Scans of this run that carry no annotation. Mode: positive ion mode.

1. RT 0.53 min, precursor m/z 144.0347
56.9646: 0.208
57.9346: 1.000
58.9424: 0.404
72.9368: 0.133
75.9450: 0.630
84.9594: 0.736
93.9557: 0.125
98.9610: 0.657
102.9699: 0.142
116.9716: 0.553

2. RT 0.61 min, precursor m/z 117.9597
57.9345: 0.015
58.0648: 1.000
59.0727: 0.691
59.9300: 0.081
71.9289: 0.012
72.9368: 0.027
76.9326: 0.181
90.9473: 0.014
94.9432: 0.097

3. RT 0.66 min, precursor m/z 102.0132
56.0492: 0.016
56.9645: 1.000
58.0649: 0.035
59.9299: 0.030
60.9574: 0.066
60.9951: 0.023
78.9966: 0.108
79.0174: 0.030
88.0227: 0.017
97.0073: 0.080

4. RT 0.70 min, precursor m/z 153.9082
55.9343: 0.066
68.9425: 0.175
71.9400: 0.140
72.9369: 0.058
80.9448: 0.161
98.9554: 0.391
109.9585: 0.059
112.9710: 0.299
116.9659: 0.795
130.9816: 1.000

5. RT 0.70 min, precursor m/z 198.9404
55.9342: 0.437
72.9368: 0.515
90.9473: 0.954
96.9373: 0.249
113.9634: 0.620
114.9479: 1.000
118.9423: 0.238
131.9739: 0.226
132.9585: 0.316
137.9639: 0.384

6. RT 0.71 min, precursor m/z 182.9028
51.9398: 0.024
55.9342: 0.025
56.9420: 0.251
72.9368: 0.687
90.9473: 0.334
96.9373: 0.030
97.9684: 0.028
113.9633: 1.000
114.9478: 0.076
131.9738: 0.074

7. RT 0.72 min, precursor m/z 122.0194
60.9862: 0.146
62.9288: 0.434
78.9967: 1.000
80.9924: 0.054
97.0073: 0.731
99.0030: 0.106
103.9552: 0.019
104.0083: 0.084
116.9659: 0.013
122.0190: 0.255

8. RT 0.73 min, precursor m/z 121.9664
60.9863: 0.143
62.9288: 0.327
78.9967: 1.000
79.0540: 0.018
80.9925: 0.047
97.0073: 0.707
99.0030: 0.117
103.9554: 0.015
104.0084: 0.097
121.9657: 0.011

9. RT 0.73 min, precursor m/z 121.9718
60.9862: 0.136
62.9287: 0.364
78.9967: 1.000
79.0539: 0.014
80.9924: 0.052
97.0072: 0.761
99.0029: 0.112
103.9552: 0.013
104.0083: 0.095

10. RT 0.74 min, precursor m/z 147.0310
60.9862: 0.058
64.9270: 0.130
78.9967: 0.361
97.0072: 0.643
99.0029: 0.087
105.9539: 0.022
122.0189: 0.057
123.9639: 0.023
124.0145: 1.000
142.0252: 0.054

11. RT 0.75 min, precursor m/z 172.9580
55.9342: 1.000
71.9289: 0.083
72.9368: 0.581
73.9447: 0.094
90.9474: 0.409
96.9606: 0.067
105.9344: 0.081
113.9634: 0.106
122.0191: 0.079
128.9505: 0.138

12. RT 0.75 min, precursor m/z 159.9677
55.9342: 0.621
56.9346: 0.401
56.9420: 0.298
71.9290: 0.059
72.9368: 1.000
73.9372: 0.138
90.9473: 0.541
91.9477: 0.062
113.9634: 0.501
131.9738: 0.068

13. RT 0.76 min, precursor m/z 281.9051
66.0427: 0.055
90.9762: 1.000
134.0959: 0.563

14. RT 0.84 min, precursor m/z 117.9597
58.0648: 1.000
59.0726: 0.702
59.9299: 0.056
76.9325: 0.123
94.9431: 0.062

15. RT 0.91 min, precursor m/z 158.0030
53.9388: 0.095
60.9862: 0.095
70.9414: 0.131
74.9372: 0.076
75.9350: 0.146
78.9966: 1.000
93.9456: 0.122
97.0072: 0.713
106.9915: 0.245
125.0022: 0.074

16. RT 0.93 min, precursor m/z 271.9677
61.0104: 0.278
62.0182: 0.314
70.9415: 0.202
85.9107: 0.177
88.9520: 0.627
103.9213: 0.277
104.9291: 0.489
116.9292: 0.235
131.9526: 1.000
149.9632: 0.284

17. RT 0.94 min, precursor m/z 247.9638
61.0103: 0.446
78.0131: 0.692
79.0209: 0.497
81.0167: 0.256
90.9473: 0.482
134.9194: 1.000
136.9153: 0.905
152.9465: 0.334
167.9534: 0.479
169.9497: 0.479

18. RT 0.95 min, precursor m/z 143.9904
57.9346: 0.097
61.0103: 0.156
61.9275: 0.118
62.0182: 1.000
63.9974: 0.097
68.9622: 0.194
70.9415: 0.163
88.9520: 0.200
114.9135: 0.154
132.9241: 0.244

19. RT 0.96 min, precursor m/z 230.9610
61.0104: 0.952
63.0061: 0.404
74.9305: 0.307
104.9300: 0.421
116.0703: 0.229
122.9403: 0.531
137.9241: 0.270
150.9508: 0.208
152.9495: 1.000
170.9574: 0.275

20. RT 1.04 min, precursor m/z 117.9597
56.9645: 0.011
57.9346: 0.019
58.0649: 1.000
59.0727: 0.675
59.9300: 0.080
72.9368: 0.013
76.9326: 0.191
76.9980: 0.012
86.0032: 0.031
94.9432: 0.097

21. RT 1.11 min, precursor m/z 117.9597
57.9346: 0.013
58.0649: 1.000
59.0727: 0.673
59.9300: 0.087
72.9369: 0.011
76.9327: 0.200
76.9979: 0.013
86.0032: 0.018
94.9432: 0.114

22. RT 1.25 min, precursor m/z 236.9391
55.9345: 1.000
61.0107: 0.226
72.9372: 0.195
79.0214: 0.109
90.9479: 0.376
106.9251: 0.280
133.9489: 0.205
169.9334: 0.219
183.9128: 0.110
185.9288: 0.102

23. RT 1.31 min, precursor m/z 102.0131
56.9646: 1.000
58.0649: 0.014
60.9574: 0.045
74.9748: 0.013
78.9967: 0.027
79.0175: 0.015
88.0228: 0.048
97.0071: 0.045
97.0279: 0.011

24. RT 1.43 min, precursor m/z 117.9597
57.9346: 0.015
58.0649: 1.000
59.0727: 0.671
59.9300: 0.089
76.9327: 0.187
94.9433: 0.103

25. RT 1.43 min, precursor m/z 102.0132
56.9645: 1.000
58.0648: 0.016
60.9574: 0.044
74.9750: 0.010
78.9967: 0.021
79.0175: 0.019
88.0228: 0.054
97.0070: 0.039
97.0281: 0.012

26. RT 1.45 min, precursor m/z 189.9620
72.9368: 0.126
90.9473: 0.138
107.9058: 0.086
115.9696: 0.198
120.0806: 0.110
130.9658: 0.133
138.9855: 0.087
166.9456: 1.000
168.9248: 0.099
184.9561: 0.362

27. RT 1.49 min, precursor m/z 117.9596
57.9346: 0.012
58.0649: 1.000
59.0727: 0.700
59.9300: 0.079
72.9368: 0.012
76.9327: 0.196
94.9432: 0.095

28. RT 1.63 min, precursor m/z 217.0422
60.0554: 0.620
66.0417: 0.256
109.0283: 0.214
110.0316: 0.449
111.0439: 0.465
112.0473: 1.000
121.0395: 0.236
122.0429: 0.515
156.9955: 0.219
157.9986: 0.667

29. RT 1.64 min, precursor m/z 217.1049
60.0554: 0.643
66.0417: 0.273
109.0284: 0.227
110.0317: 0.485
111.0439: 0.474
112.0473: 1.000
121.0396: 0.253
122.0430: 0.513
156.9955: 0.209
157.9986: 0.697

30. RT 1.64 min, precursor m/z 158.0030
53.9388: 0.080
70.9414: 0.089
74.9371: 0.087
75.9350: 0.107
78.9967: 0.527
93.9455: 0.063
97.0072: 1.000
106.9915: 0.183
116.9657: 0.058
125.0021: 0.131

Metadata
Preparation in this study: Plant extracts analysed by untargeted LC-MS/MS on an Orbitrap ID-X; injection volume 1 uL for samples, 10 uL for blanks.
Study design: Test dataset for a metabolomics workshop on feature-based molecular networking. Extracts of three Piper species were analysed by untargeted LC-MS/MS with blanks and system suitability runs.
This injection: run type: standard; method: Orbitrap ID-X, LC-MS/MS
Title: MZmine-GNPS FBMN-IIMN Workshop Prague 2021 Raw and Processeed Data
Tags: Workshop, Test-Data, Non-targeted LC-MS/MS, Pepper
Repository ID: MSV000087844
